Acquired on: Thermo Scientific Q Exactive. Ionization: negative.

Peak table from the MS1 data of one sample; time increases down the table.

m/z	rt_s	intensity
236.903	788	1.0e5
135.045	788	7.4e4
174.934	788	2.8e4
122.025	788	9.7e4
96.939	789	1.8e5
92.011	789	8.7e4
140.963	789	5.8e4
172.098	789	3.4e4
121.041	789	3.0e4
118.051	789	2.8e4
138.980	789	2.7e4
88.997	789	2.7e4
184.985	790	3.9e4
154.940	790	3.0e4
97.000	791	1.6e5
198.983	791	8.0e4
352.890	793	9.9e4
458.853	793	3.4e4
118.993	793	2.1e5
314.880	794	1.1e5
332.891	794	3.3e4
155.064	794	3.1e4
156.998	794	1.5e5
454.838	794	8.8e4
356.862	794	8.3e4
278.949	794	8.1e4
255.913	794	3.4e4
394.846	794	2.8e4
234.914	795	7.1e4
122.025	795	6.1e4
272.924	796	7.0e4
117.004	796	4.1e4
140.964	797	5.5e4
98.974	798	1.4e5
141.070	798	5.7e4
154.940	800	2.6e4
135.045	802	9.5e4
155.064	803	3.6e4
119.076	804	2.9e5
92.011	804	7.9e4
98.974	805	1.1e5
119.077	806	2.5e5
118.994	806	2.2e5
171.077	806	3.7e4
106.025	806	3.7e4
131.091	806	3.5e4
252.924	807	1.5e5
119.076	808	2.2e5
273.883	808	4.2e4
122.025	809	8.2e4
269.212	809	6.8e4
158.082	809	5.5e4
173.118	809	5.4e4
123.036	809	4.6e4
172.098	809	4.3e4
107.036	809	3.7e4
197.093	809	2.8e4
120.987	809	2.8e4
96.939	809	1.2e5
154.940	809	3.6e4
98.974	811	1.1e5
135.045	811	1.2e5
123.035	811	2.9e4
156.998	812	1.6e5
297.153	812	2.7e4
272.883	813	1.9e5
346.260	813	8.8e4
237.942	813	6.6e4
181.091	813	6.5e4
141.071	813	5.7e4
182.989	813	4.6e4
374.872	813	4.5e4
165.056	813	3.2e4
220.082	813	2.8e4
516.812	813	2.8e4
213.015	813	2.7e4
111.056	813	2.6e4
161.022	814	2.7e4
330.902	815	3.4e4
140.964	816	5.0e4
119.077	817	2.6e5
196.910	818	2.8e4
118.993	818	2.6e5
98.974	818	1.0e5
276.895	818	8.3e4
140.963	818	5.8e4
135.045	819	9.6e4
97.001	820	9.7e4
96.939	820	8.5e4
141.071	820	5.0e4
140.963	821	5.6e4
294.993	821	4.9e4
105.955	821	3.2e4
176.944	821	3.1e4
118.993	822	2.4e5
119.077	823	2.4e5
346.260	823	8.5e4
171.077	823	4.3e4
185.093	823	3.2e4
127.051	823	2.7e4
97.000	824	9.8e4
135.045	826	1.0e5
96.985	826	2.9e4
118.994	826	2.3e5
119.077	826	1.8e5
140.963	826	5.6e4
105.954	826	3.2e4
96.939	827	9.4e4
154.940	827	3.5e4
478.846	828	2.7e4
119.076	829	2.3e5
98.974	830	7.5e4
118.993	832	2.7e5
119.050	834	2.6e4
97.000	835	8.8e4
141.071	835	5.8e4
155.064	835	3.7e4
119.077	836	2.7e5
200.943	837	5.5e4
96.977	838	8.5e4
182.989	838	4.3e4
380.869	838	2.9e4
105.955	840	3.0e4
119.077	840	2.4e5
182.988	840	4.3e4
118.993	841	2.6e5
119.076	842	2.4e5
98.974	843	7.7e4
358.887	845	5.1e4
278.920	845	4.6e4
122.994	845	2.9e4
171.077	845	2.9e4
107.036	846	2.7e4
98.974	847	7.8e4
118.993	847	2.4e5
96.939	847	8.0e4
140.963	847	5.7e4
154.940	847	3.6e4
182.989	848	3.9e4
91.030	848	2.8e4
119.077	852	2.0e5
140.963	853	5.6e4
154.940	853	3.7e4
182.989	854	5.1e4
96.939	856	7.5e4
97.001	860	7.1e4
141.071	860	5.3e4
155.064	860	3.4e4
119.077	861	2.3e5
294.906	861	5.2e4
92.011	861	1.5e5
236.953	863	2.1e5
156.998	863	1.5e5
205.160	863	6.4e4
214.939	863	3.6e4
119.076	863	2.6e5
97.000	863	7.3e4
106.025	863	3.1e4
135.045	865	9.8e4
105.955	865	3.0e4
105.019	866	9.2e4
110.036	866	7.4e4
92.011	867	1.9e5
116.035	867	1.8e5
135.051	867	1.3e5
130.051	867	1.2e5
110.025	867	8.6e4
72.993	867	8.5e4
144.066	867	8.2e4
235.181	867	8.0e4
158.082	867	7.5e4
164.072	867	6.0e4
118.051	867	5.7e4
224.165	867	5.4e4
171.077	867	5.4e4
208.082	867	4.9e4
125.024	867	4.6e4
89.051	867	3.9e4
172.098	867	3.8e4
167.038	867	3.2e4
148.063	867	2.9e4
131.091	867	2.9e4
352.213	867	2.8e4
91.030	867	2.7e4
156.998	867	1.4e5
119.076	868	1.8e5
141.071	870	5.5e4
135.045	870	9.6e4
97.000	870	6.7e4
106.041	871	1.8e5
196.904	872	3.1e4
141.071	875	5.6e4
76.970	875	8.7e4
151.043	875	3.6e4
172.098	877	3.7e4
138.988	877	2.7e4
119.050	877	3.5e4
106.025	878	2.8e4
181.091	881	8.6e4
118.993	882	2.0e5
106.024	886	3.2e4
119.077	886	2.7e5
135.045	888	9.3e4
172.958	889	2.8e5
156.998	889	1.6e5
200.023	889	9.9e4
313.931	889	9.9e4
237.950	889	6.2e4
196.929	889	4.8e4
263.950	889	3.1e4
430.390	889	2.9e4
158.944	890	4.6e4
135.045	893	1.1e5
118.993	895	2.3e5
140.963	895	5.7e4
200.174	895	2.8e4
97.001	896	5.6e4
259.924	896	4.3e4
155.064	896	3.2e4
181.009	897	9.5e4
182.988	898	4.2e4
157.976	898	1.1e5
196.994	898	5.7e4
224.165	900	7.4e4
158.082	900	7.0e4
197.093	900	3.2e4
299.201	900	3.2e4
271.228	900	2.7e4
135.045	901	1.0e5
162.960	902	4.0e4
198.954	903	4.0e4
180.952	904	3.8e4
143.991	905	8.4e4
182.989	906	3.8e4
156.998	906	1.7e5
224.916	906	3.6e4
119.077	907	2.6e5
256.950	907	4.7e4
155.064	907	3.8e4
135.045	909	1.0e5
100.986	909	4.6e4
144.975	909	4.4e4
101.981	909	4.3e4
176.984	909	2.9e4
142.996	909	9.6e4
124.984	909	8.5e4
204.970	909	3.4e4
135.051	911	1.7e5
108.046	911	1.5e5
92.011	911	1.3e5
158.082	911	7.5e4
172.098	911	5.2e4
125.024	911	3.1e4
173.957	912	3.1e4
278.932	912	3.4e4
200.955	913	6.8e4
154.947	913	6.3e4
182.989	916	4.8e4
240.947	916	2.8e4
278.000	917	1.5e5
119.076	918	2.4e5
92.011	919	2.1e5
122.025	919	1.3e5
222.098	919	1.3e5
235.181	919	1.1e5
346.260	919	9.3e4
171.077	919	8.6e4
158.082	919	8.6e4
234.098	919	7.2e4
172.098	919	4.9e4
153.067	919	3.5e4
206.067	919	3.2e4
111.045	919	3.1e4
127.996	919	3.1e4
167.038	919	2.7e4
282.958	920	5.6e4
156.998	921	1.3e5
316.887	923	3.8e4
132.868	923	6.1e4
159.015	923	4.4e4
320.913	923	3.5e4
260.892	924	5.2e4
134.865	924	3.9e4
140.963	924	7.2e4
182.988	924	3.2e4
320.047	924	2.7e4
114.936	925	1.2e5
218.006	925	4.9e4
178.960	925	3.3e4
121.041	925	2.9e4
260.963	925	2.6e4
125.900	926	1.5e5
90.971	926	4.3e4
189.040	926	3.3e4
174.992	926	1.5e5
202.029	926	6.4e4
205.072	926	2.9e4
156.998	927	1.5e5
125.899	927	1.1e5
175.025	927	3.8e4
203.056	927	3.3e4
247.990	927	6.7e4
238.981	927	5.9e4
456.846	927	4.3e4
224.165	928	1.0e5
147.946	928	8.7e4
98.974	928	7.1e4
211.097	928	6.4e4
314.946	928	6.2e4
232.979	928	5.2e4
175.061	928	5.1e4
187.134	928	4.8e4
97.066	928	3.6e4
134.018	928	3.0e4
283.028	928	2.7e4
118.993	929	1.8e5
260.976	929	1.5e5
129.019	929	9.0e4
223.020	929	7.7e4
141.070	929	7.0e4
133.051	929	6.1e4
149.945	929	5.3e4
132.982	929	5.2e4
182.989	929	4.4e4
103.957	929	3.9e4
205.035	929	3.7e4
106.025	929	3.4e4
173.009	929	3.2e4
201.113	929	2.8e4
177.040	929	1.1e5
141.071	929	6.6e4
127.897	929	5.4e4
167.038	929	4.0e4
149.045	929	2.9e4
235.181	930	1.2e5
346.260	930	9.4e4
254.959	930	5.2e4
159.030	930	3.0e4
189.088	930	2.9e4
262.953	930	2.7e4
136.040	930	1.5e5
146.063	930	1.4e5
94.991	930	9.0e4
123.036	930	8.9e4
294.993	930	4.8e4
126.031	930	4.7e4
116.973	930	4.0e4
145.067	930	3.5e4
264.208	930	2.7e4
105.019	931	1.6e5
110.036	931	1.1e5
72.993	931	1.1e5
179.056	931	7.0e4
112.999	931	4.8e4
194.068	931	4.5e4
195.087	931	4.3e4
138.031	931	4.0e4
183.077	931	3.4e4
163.025	932	3.5e4
276.937	932	3.5e4
315.254	932	2.9e4
505.988	932	2.9e4
116.035	932	2.5e5
117.056	932	2.4e5
130.051	932	2.3e5
122.025	932	2.0e5
137.036	932	2.0e5
96.939	932	1.9e5
158.082	932	1.8e5
144.066	932	1.7e5
100.004	932	1.5e5
171.077	932	1.4e5
172.098	932	1.1e5
135.044	932	1.1e5
173.118	932	1.0e5
269.212	932	9.6e4
253.144	932	7.2e4
143.915	932	6.8e4
186.113	932	6.0e4
167.071	932	5.4e4
225.098	932	5.3e4
127.015	932	5.1e4
149.047	932	5.0e4
152.046	932	5.0e4
186.965	932	4.9e4
135.031	932	4.6e4
161.035	932	3.7e4
121.073	932	3.7e4
112.015	932	3.7e4
168.103	932	3.5e4
210.150	932	3.5e4
146.082	932	3.4e4
294.179	932	3.2e4
157.062	932	3.1e4
156.067	932	3.1e4
167.046	932	3.1e4
165.077	932	2.9e4
188.073	932	2.9e4
136.892	933	1.0e5
434.864	933	9.2e4
